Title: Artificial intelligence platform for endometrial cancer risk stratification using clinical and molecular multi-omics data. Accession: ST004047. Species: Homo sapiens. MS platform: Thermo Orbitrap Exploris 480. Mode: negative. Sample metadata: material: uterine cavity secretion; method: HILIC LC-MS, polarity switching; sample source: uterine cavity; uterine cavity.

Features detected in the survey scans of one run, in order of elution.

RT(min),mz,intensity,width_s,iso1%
9.50,96.970,1.3e6,4,-
9.51,124.040,5.6e5,9,9
9.51,119.017,5.1e5,22,-
9.51,121.030,4.8e5,137,-
9.52,103.040,2.8e6,34,-
9.52,75.009,1.7e6,11,-
9.52,74.025,1.0e6,6,-
9.52,80.917,9.3e5,5,-
9.52,73.030,6.3e5,7,-
9.53,196.054,2.5e5,46,-
9.54,135.030,6.6e5,52,-
9.55,96.970,1.3e6,20,-
9.55,236.105,5.9e5,62,-
9.55,221.155,4.4e5,62,-
9.55,147.030,3.3e5,47,-
9.56,141.017,3.0e6,14,-
9.60,74.025,9.7e5,3,-
9.60,94.981,4.6e5,35,-
9.62,117.929,3.8e5,25,-
9.62,217.098,2.9e5,51,-
9.65,75.009,1.4e6,5,-
9.66,119.017,4.4e5,3,-
9.66,117.929,4.1e5,3,-
9.67,78.959,8.4e5,3,-
9.68,116.929,3.6e6,29,-
9.68,73.030,5.7e5,11,-
9.70,212.093,3.4e5,54,15
9.71,165.041,2.9e5,49,-
9.72,141.017,3.0e6,6,-
9.72,80.917,9.9e5,13,-
9.72,119.017,4.6e5,5,-
9.72,237.125,2.6e5,57,-
9.73,88.040,5.2e5,5,-
9.73,121.030,4.3e5,13,-
9.75,227.005,3.1e5,55,-
9.76,211.109,3.5e5,59,17
9.77,103.040,3.0e6,8,-
9.77,74.025,1.0e6,5,-
9.78,89.027,2.6e5,3,-
9.80,293.176,6.4e5,63,-
